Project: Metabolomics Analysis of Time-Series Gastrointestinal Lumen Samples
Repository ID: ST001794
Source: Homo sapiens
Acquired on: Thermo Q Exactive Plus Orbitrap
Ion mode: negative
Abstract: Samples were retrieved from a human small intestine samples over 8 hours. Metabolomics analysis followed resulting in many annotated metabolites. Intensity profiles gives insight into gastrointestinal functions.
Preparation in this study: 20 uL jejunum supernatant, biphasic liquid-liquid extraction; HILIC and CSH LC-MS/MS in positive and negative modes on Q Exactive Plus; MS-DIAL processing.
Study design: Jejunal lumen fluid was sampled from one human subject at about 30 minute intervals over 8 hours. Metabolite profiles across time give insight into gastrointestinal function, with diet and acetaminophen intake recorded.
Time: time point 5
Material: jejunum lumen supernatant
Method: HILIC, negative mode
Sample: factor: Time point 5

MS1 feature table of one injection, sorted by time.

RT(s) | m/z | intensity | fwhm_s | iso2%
19 | 132.866 | 4.6e5 | 2 | -
19 | 133.012 | 2.4e5 | 2 | -
20 | 112.984 | 4.8e5 | 2 | -
20 | 144.922 | 6.6e5 | 2 | -
20 | 61.987 | 6.0e5 | 2 | -
20 | 116.927 | 4.9e5 | 2 | -
20 | 89.023 | 4.5e5 | 3 | -
20 | 101.932 | 2.6e5 | 18 | -
21 | 65.013 | 2.6e5 | 3 | -
21 | 102.955 | 9.8e4 | 3 | -
21 | 133.013 | 2.4e5 | 6 | -
22 | 75.007 | 1.0e5 | 20 | -
22 | 84.007 | 2.1e5 | 12 | -
22 | 96.958 | 1.1e5 | 9 | -
22 | 102.955 | 1.1e5 | 2 | -
24 | 98.937 | 1.1e5 | 7 | -
24 | 132.866 | 4.7e5 | 7 | -
25 | 112.984 | 4.8e5 | 7 | -
25 | 102.955 | 9.8e4 | 3 | -
26 | 101.932 | 2.6e5 | 5 | -
26 | 102.955 | 1.1e5 | 2 | -
26 | 116.927 | 4.9e5 | 11 | -
26 | 92.926 | 3.4e5 | 5 | -
27 | 96.958 | 1.1e5 | 2 | -
27 | 144.922 | 6.6e5 | 7 | -
28 | 65.013 | 3.2e5 | 10 | -
28 | 84.008 | 1.7e5 | 1 | -
28 | 85.003 | 9.2e4 | 6 | -
28 | 98.937 | 1.1e5 | 3 | -
28 | 102.955 | 1.2e5 | 5 | -
28 | 116.919 | 1.6e5 | 13 | -
29 | 112.984 | 4.6e5 | 5 | -
29 | 133.013 | 2.4e5 | 3 | -
30 | 132.866 | 4.6e5 | 5 | -
31 | 144.922 | 6.6e5 | 5 | -
31 | 61.987 | 5.9e5 | 5 | -
31 | 96.958 | 1.0e5 | 3 | -
31 | 160.934 | 2.1e5 | 25 | -
31 | 116.919 | 1.5e5 | 2 | -
31 | 92.926 | 3.5e5 | 3 | -
31 | 116.024 | 1.1e5 | 2 | -
32 | 133.013 | 2.3e5 | 4 | -
32 | 96.958 | 1.4e5 | 3 | -
32 | 116.024 | 1.1e5 | 2 | -
32 | 144.922 | 6.5e5 | 2 | -
32 | 89.023 | 3.9e5 | 2 | -
33 | 94.923 | 2.2e5 | 2 | -
33 | 85.003 | 9.1e4 | 9 | -
34 | 134.893 | 1.4e5 | 2 | -
34 | 116.927 | 4.7e5 | 2 | -
34 | 102.955 | 1.0e5 | 1 | -
34 | 160.934 | 2.1e5 | 2 | -
34 | 89.023 | 4.2e5 | 4 | -
34 | 116.919 | 1.5e5 | 4 | -
34 | 91.002 | 8.8e5 | 7 | -
34 | 133.012 | 2.2e5 | 1 | -
34 | 98.937 | 1.1e5 | 2 | -
35 | 116.927 | 4.8e5 | 2 | -
35 | 98.937 | 1.1e5 | 6 | -
35 | 65.013 | 4.0e5 | 8 | -
36 | 102.955 | 1.0e5 | 2 | -
36 | 144.922 | 6.7e5 | 5 | -
36 | 112.984 | 4.8e5 | 5 | -
36 | 92.926 | 3.4e5 | 3 | -
36 | 94.923 | 2.3e5 | 2 | -
36 | 116.024 | 1.1e5 | 2 | -
37 | 102.955 | 1.0e5 | 1 | -
37 | 102.955 | 1.1e5 | 2 | -
38 | 61.987 | 5.8e5 | 5 | -
38 | 116.024 | 1.2e5 | 1 | -
38 | 116.927 | 4.8e5 | 1 | -
38 | 160.934 | 2.2e5 | 13 | -
38 | 116.919 | 1.6e5 | 4 | -
38 | 96.958 | 1.2e5 | 1 | -
38 | 116.024 | 1.1e5 | 2 | -
39 | 116.927 | 4.8e5 | 2 | -
39 | 92.926 | 3.7e5 | 3 | -
39 | 101.932 | 2.7e5 | 12 | -
39 | 119.945 | 1.4e5 | 1 | -
39 | 96.958 | 1.3e5 | 4 | -
39 | 144.922 | 6.5e5 | 2 | -
39 | 112.984 | 4.5e5 | 1 | -
40 | 89.023 | 4.2e5 | 2 | -
40 | 75.007 | 9.1e4 | 3 | -
41 | 101.932 | 2.8e5 | 3 | -
41 | 133.013 | 2.4e5 | 7 | -
41 | 116.927 | 4.8e5 | 2 | -
41 | 132.866 | 4.5e5 | 14 | -
41 | 92.926 | 3.4e5 | 1 | -
42 | 89.023 | 4.5e5 | 4 | -
42 | 133.013 | 2.4e5 | 4 | -
43 | 116.927 | 4.9e5 | 2 | -
44 | 116.919 | 1.4e5 | 3 | -
44 | 112.984 | 4.9e5 | 5 | -
44 | 92.926 | 3.8e5 | 3 | -
44 | 84.007 | 2.5e5 | 11 | -
45 | 119.945 | 1.4e5 | 6 | -
45 | 96.958 | 1.5e5 | 1 | -
45 | 116.919 | 1.4e5 | 2 | -
46 | 92.926 | 3.7e5 | 2 | -
46 | 94.923 | 2.6e5 | 4 | -
46 | 89.023 | 4.2e5 | 3 | -
46 | 61.987 | 5.9e5 | 9 | -
46 | 133.013 | 2.4e5 | 3 | -
47 | 102.955 | 1.1e5 | 10 | -
47 | 85.003 | 9.5e4 | 6 | -
47 | 132.866 | 4.5e5 | 2 | -
47 | 96.958 | 1.1e5 | 3 | -
48 | 91.002 | 8.9e5 | 2 | -
48 | 160.934 | 2.1e5 | 20 | -
48 | 116.919 | 1.4e5 | 2 | -
48 | 140.984 | 1.2e5 | 61 | -
49 | 116.927 | 4.9e5 | 5 | -
49 | 141.019 | 1.0e5 | 2 | -
49 | 112.984 | 4.4e5 | 2 | -
49 | 94.923 | 2.5e5 | 3 | -
49 | 116.919 | 1.4e5 | 3 | -
49 | 98.937 | 1.1e5 | 6 | -
49 | 298.942 | 1.0e5 | 2 | -
49 | 109.998 | 9.3e4 | 1 | -
50 | 119.945 | 1.5e5 | 15 | -
50 | 90.008 | 5.1e5 | 2 | -
50 | 89.023 | 4.3e5 | 7 | -
50 | 96.958 | 1.0e5 | 2 | -
51 | 102.955 | 9.9e4 | 4 | -
51 | 92.926 | 3.6e5 | 3 | -
51 | 94.923 | 2.4e5 | 1 | -
51 | 87.002 | 3.8e5 | 2 | -
51 | 100.944 | 3.3e5 | 1 | -
51 | 101.932 | 2.4e5 | 1 | -
51 | 96.958 | 1.4e5 | 4 | -
52 | 489.276 | 5.2e5 | 2 | 6
53 | 65.013 | 2.7e5 | 13 | -
53 | 132.019 | 1.0e5 | 2 | -
53 | 85.003 | 9.5e4 | 6 | -
53 | 208.975 | 1.0e5 | 2 | -
54 | 275.022 | 1.1e5 | 1 | -
54 | 273.006 | 1.6e5 | 2 | -
54 | 102.955 | 1.1e5 | 3 | -
54 | 92.926 | 3.6e5 | 6 | -
54 | 301.997 | 3.0e5 | 2 | -
54 | 94.923 | 2.3e5 | 4 | -
54 | 116.927 | 4.8e5 | 2 | -
54 | 258.991 | 1.9e5 | 3 | -
55 | 94.003 | 4.8e5 | 2 | -
55 | 257.011 | 1.1e5 | 2 | -
55 | 94.923 | 2.1e5 | 4 | -
55 | 116.927 | 4.8e5 | 3 | -
55 | 98.954 | 2.7e5 | 1 | -
55 | 133.013 | 2.2e5 | 6 | -
56 | 229.016 | 1.5e5 | 2 | -
56 | 116.919 | 1.4e5 | 5 | -
56 | 112.984 | 4.7e5 | 7 | -
56 | 261.006 | 1.9e5 | 2 | 5
57 | 215.000 | 1.5e5 | 2 | -
57 | 242.996 | 2.3e5 | 2 | -
57 | 423.001 | 1.3e5 | 2 | -
57 | 85.003 | 9.9e4 | 2 | -
58 | 244.975 | 7.8e5 | 2 | 4
58 | 93.008 | 4.3e5 | 2 | -
58 | 96.958 | 1.4e5 | 9 | -
58 | 89.023 | 4.4e5 | 7 | -
58 | 116.927 | 4.3e5 | 2 | -
58 | 289.001 | 9.8e4 | 2 | -
58 | 246.991 | 9.8e4 | 2 | -
59 | 204.980 | 8.6e5 | 2 | 4
59 | 203.000 | 7.1e5 | 2 | 4
59 | 116.919 | 1.4e5 | 7 | -
59 | 144.922 | 6.7e5 | 14 | -
59 | 245.011 | 1.8e5 | 2 | -
59 | 421.058 | 2.0e5 | 2 | -
60 | 101.932 | 2.9e5 | 10 | -
60 | 473.280 | 9.5e4 | 2 | -
60 | 65.013 | 4.2e5 | 9 | -
60 | 163.024 | 2.8e5 | 2 | -
61 | 194.959 | 4.1e5 | 2 | 5
61 | 243.991 | 1.4e5 | 2 | -
61 | 378.100 | 2.6e5 | 4 | -
61 | 283.027 | 2.4e5 | 2 | -
61 | 94.923 | 1.8e5 | 6 | -
61 | 287.022 | 1.1e5 | 2 | -
62 | 270.991 | 2.8e5 | 2 | -
62 | 116.024 | 2.5e5 | 3 | -
62 | 133.013 | 2.3e5 | 5 | -
62 | 215.001 | 1.6e5 | 2 | -
62 | 102.955 | 9.0e4 | 11 | -
62 | 104.024 | 8.0e5 | 1 | -
62 | 130.039 | 2.1e5 | 2 | -
63 | 144.922 | 7.1e5 | 6 | -
63 | 112.984 | 5.6e5 | 6 | -
63 | 91.028 | 5.0e5 | 2 | -
63 | 132.866 | 4.8e5 | 19 | -
63 | 101.932 | 3.0e5 | 7 | -
63 | 134.893 | 2.4e5 | 4 | -
63 | 239.058 | 2.4e5 | 2 | -
63 | 239.128 | 1.8e5 | 2 | -
63 | 107.023 | 1.8e5 | 2 | -
63 | 164.045 | 1.5e5 | 2 | -
63 | 340.084 | 1.5e5 | 2 | -
63 | 98.937 | 1.3e5 | 2 | -
63 | 61.987 | 6.0e5 | 19 | -
63 | 116.927 | 4.7e5 | 4 | -
63 | 89.023 | 4.1e5 | 7 | -
63 | 240.980 | 2.3e5 | 2 | -
63 | 245.011 | 3.9e5 | 2 | -
63 | 121.039 | 2.4e5 | 1 | -
63 | 92.926 | 2.3e5 | 5 | -
63 | 377.068 | 1.9e5 | 2 | -
63 | 223.133 | 9.2e4 | 2 | -
64 | 256.975 | 2.9e5 | 2 | -
64 | 356.116 | 1.0e5 | 2 | -
64 | 321.209 | 3.7e5 | 2 | -
64 | 367.211 | 1.1e5 | 2 | -
64 | 357.182 | 9.3e4 | 2 | -
65 | 291.017 | 4.3e5 | 3 | 5
65 | 234.990 | 1.9e5 | 2 | -
65 | 66.008 | 1.6e5 | 1 | -
65 | 135.969 | 1.2e5 | 2 | -
65 | 307.193 | 7.1e5 | 2 | 4
65 | 351.220 | 4.2e5 | 2 | 6
65 | 116.919 | 1.3e5 | 4 | -
65 | 135.969 | 3.4e5 | 1 | -
66 | 187.005 | 5.4e5 | 2 | 4
66 | 423.074 | 3.7e5 | 2 | -
66 | 126.903 | 2.4e5 | 2 | -
66 | 337.204 | 3.9e5 | 2 | -
66 | 211.096 | 3.0e5 | 2 | -
66 | 239.091 | 1.7e5 | 2 | -
66 | 224.164 | 9.0e4 | 2 | -
66 | 116.927 | 4.1e5 | 3 | -
66 | 133.013 | 2.0e5 | 4 | -
67 | 279.162 | 5.6e5 | 2 | 4
67 | 323.188 | 1.2e5 | 2 | -
67 | 295.154 | 9.8e4 | 2 | -
67 | 262.074 | 2.5e5 | 2 | -
67 | 153.018 | 2.3e5 | 2 | -
67 | 80.973 | 1.8e5 | 1 | -
68 | 222.936 | 7.0e5 | 1 | -
68 | 180.989 | 3.1e5 | 1 | -
68 | 162.000 | 2.6e5 | 1 | -
68 | 261.006 | 2.4e5 | 2 | -
68 | 109.039 | 2.1e5 | 3 | -
68 | 99.007 | 1.6e5 | 2 | -
68 | 96.958 | 1.4e5 | 6 | -
68 | 182.987 | 1.2e5 | 2 | -
68 | 82.970 | 9.6e4 | 1 | -
68 | 178.049 | 9.4e4 | 1 | -
68 | 136.050 | 8.9e4 | 3 | -
68 | 68.013 | 5.9e5 | 2 | -
68 | 309.173 | 4.1e5 | 2 | -
68 | 138.018 | 2.3e5 | 2 | -
68 | 395.245 | 2.1e5 | 2 | -
68 | 95.023 | 1.2e5 | 2 | -
68 | 289.001 | 1.1e5 | 3 | -
68 | 122.034 | 1.1e5 | 2 | -
68 | 244.975 | 1.0e5 | 2 | -
68 | 158.899 | 4.5e5 | 2 | 7
68 | 234.990 | 2.9e5 | 2 | 5
68 | 346.111 | 1.5e5 | 2 | -
68 | 106.039 | 1.3e5 | 2 | -
68 | 230.996 | 1.1e5 | 3 | -
69 | 367.011 | 2.3e5 | 2 | -
69 | 381.230 | 1.7e5 | 2 | -
69 | 182.873 | 1.2e5 | 3 | -
69 | 287.835 | 8.4e5 | 3 | 18
69 | 158.899 | 7.3e5 | 2 | 5
69 | 229.859 | 4.0e5 | 3 | -
69 | 155.905 | 3.1e5 | 3 | -
69 | 231.860 | 2.3e5 | 3 | -
69 | 244.908 | 2.1e5 | 3 | -
69 | 200.880 | 1.8e5 | 3 | -
69 | 228.863 | 1.3e5 | 2 | -
69 | 201.875 | 1.3e5 | 3 | -
69 | 233.856 | 1.2e5 | 3 | -
69 | 262.986 | 9.5e4 | 2 | -
70 | 138.939 | 6.9e5 | 3 | 10
70 | 465.302 | 3.5e5 | 2 | -
70 | 133.012 | 1.8e5 | 2 | -
70 | 92.024 | 9.4e4 | 11 | -
70 | 367.214 | 9.4e4 | 2 | -
70 | 89.023 | 3.5e5 | 2 | -
70 | 271.929 | 1.3e5 | 1 | -
70 | 264.829 | 9.8e4 | 1 | -
71 | 111.007 | 1.9e5 | 1 | -
71 | 186.902 | 9.3e4 | 2 | -
71 | 293.175 | 4.1e5 | 2 | -
71 | 353.199 | 2.3e5 | 2 | -
71 | 439.272 | 1.5e5 | 2 | -
71 | 83.012 | 1.5e5 | 2 | -
71 | 171.101 | 1.5e5 | 3 | -
71 | 404.919 | 1.2e5 | 2 | -
71 | 155.872 | 4.1e5 | 3 | -
71 | 157.870 | 2.2e5 | 2 | -
71 | 146.023 | 1.8e5 | 2 | -
71 | 248.923 | 1.5e5 | 2 | -
71 | 140.984 | 1.1e5 | 6 | -
71 | 121.911 | 1.0e5 | 2 | -
72 | 317.032 | 5.3e5 | 2 | 4
72 | 116.927 | 3.9e5 | 4 | -
72 | 203.996 | 2.1e5 | 2 | -
72 | 203.000 | 2.0e5 | 2 | -
72 | 425.256 | 1.1e5 | 2 | -
72 | 101.932 | 2.8e5 | 3 | -
72 | 270.991 | 1.5e5 | 2 | -
72 | 338.069 | 8.9e4 | 2 | -
72 | 211.096 | 4.8e5 | 2 | -
72 | 275.022 | 2.8e5 | 2 | -
72 | 133.013 | 1.9e5 | 5 | -
72 | 107.023 | 1.6e5 | 2 | -
72 | 162.018 | 1.1e5 | 2 | -
73 | 213.014 | 2.1e5 | 2 | -
73 | 192.980 | 6.3e5 | 1 | 6
73 | 375.240 | 2.1e5 | 2 | 33
73 | 116.919 | 1.3e5 | 3 | -
73 | 167.835 | 3.8e5 | 7 | -
73 | 245.011 | 3.5e5 | 2 | 4
73 | 246.991 | 2.3e5 | 2 | -
74 | 101.932 | 2.8e5 | 3 | -
74 | 167.033 | 2.5e5 | 2 | -
74 | 397.225 | 1.7e5 | 2 | 8
74 | 108.020 | 1.5e5 | 2 | -
74 | 267.159 | 1.4e5 | 2 | -
74 | 285.043 | 4.7e5 | 2 | 5
74 | 112.984 | 4.3e5 | 3 | -
74 | 116.919 | 1.4e5 | 2 | -
74 | 61.987 | 4.6e5 | 6 | -
74 | 209.084 | 2.7e5 | 2 | 5
74 | 160.934 | 1.6e5 | 8 | -
74 | 96.958 | 1.5e5 | 4 | -
74 | 222.990 | 1.3e5 | 2 | -
74 | 166.049 | 5.5e5 | 2 | -
74 | 164.034 | 4.4e5 | 2 | -
74 | 171.830 | 2.3e5 | 7 | -
74 | 234.990 | 1.7e5 | 2 | -
74 | 204.980 | 1.0e5 | 2 | -
75 | 116.927 | 4.2e5 | 4 | -
75 | 92.926 | 2.1e5 | 4 | -
75 | 94.923 | 1.4e5 | 7 | -
75 | 169.832 | 4.4e5 | 7 | -
76 | 144.922 | 7.6e5 | 6 | -
76 | 220.975 | 5.0e5 | 2 | 4
76 | 261.006 | 3.0e5 | 3 | -
76 | 205.034 | 1.2e5 | 3 | -
76 | 246.990 | 4.9e5 | 2 | -
76 | 84.007 | 3.7e5 | 2 | -
76 | 134.863 | 3.4e5 | 7 | -
76 | 145.012 | 2.1e5 | 1 | -
76 | 366.100 | 1.7e5 | 2 | -
76 | 136.861 | 1.5e5 | 7 | -
76 | 197.806 | 1.4e5 | 8 | -
76 | 307.012 | 1.2e5 | 2 | -
76 | 195.809 | 1.2e5 | 8 | -
76 | 153.867 | 1.0e5 | 8 | -
76 | 140.984 | 9.9e4 | 5 | -
76 | 286.985 | 9.3e4 | 2 | -
77 | 99.007 | 6.2e5 | 2 | -
77 | 61.987 | 5.2e5 | 3 | -
77 | 115.002 | 5.1e5 | 2 | -
77 | 116.927 | 4.3e5 | 3 | -
77 | 154.997 | 2.5e5 | 2 | -
77 | 100.002 | 2.1e5 | 2 | -
77 | 75.007 | 1.8e5 | 9 | -
77 | 244.026 | 1.7e5 | 2 | -
77 | 314.012 | 1.3e5 | 2 | -
77 | 246.021 | 1.3e5 | 2 | -
77 | 347.024 | 1.2e5 | 1 | -
77 | 100.989 | 1.1e5 | 2 | -
77 | 85.003 | 1.1e5 | 13 | -
77 | 201.039 | 1.0e5 | 3 | -
77 | 259.002 | 9.3e4 | 2 | -
77 | 71.012 | 8.9e4 | 3 | -
77 | 89.023 | 5.4e5 | 10 | -
77 | 132.866 | 4.9e5 | 2 | -
77 | 84.007 | 3.6e5 | 7 | -
77 | 103.002 | 2.3e5 | 3 | -
77 | 185.080 | 1.6e5 | 3 | -
77 | 134.893 | 2.8e5 | 9 | -
77 | 98.937 | 1.2e5 | 9 | -
77 | 108.019 | 1.1e5 | 2 | -
77 | 129.054 | 1.0e5 | 3 | -
78 | 339.198 | 6.8e5 | 5 | 4
78 | 297.060 | 4.6e5 | 2 | -
78 | 380.990 | 3.3e5 | 2 | -
78 | 133.013 | 1.9e5 | 3 | -
78 | 304.996 | 2.5e5 | 2 | -
79 | 327.931 | 6.6e5 | 3 | -
79 | 173.117 | 1.1e5 | 2 | -
79 | 276.798 | 8.2e5 | 2 | -
79 | 253.808 | 2.3e5 | 1 | -
79 | 127.298 | 1.5e5 | 1 | -
79 | 194.891 | 1.0e5 | 2 | -
80 | 337.738 | 5.8e5 | 2 | -
80 | 438.647 | 5.8e5 | 2 | -
80 | 256.894 | 5.7e5 | 2 | -
80 | 252.001 | 4.5e5 | 2 | -
80 | 227.829 | 2.7e5 | 2 | -
80 | 313.837 | 2.2e5 | 3 | -
80 | 341.920 | 1.1e5 | 2 | -
80 | 344.712 | 1.0e5 | 2 | -
80 | 275.022 | 3.8e5 | 2 | -
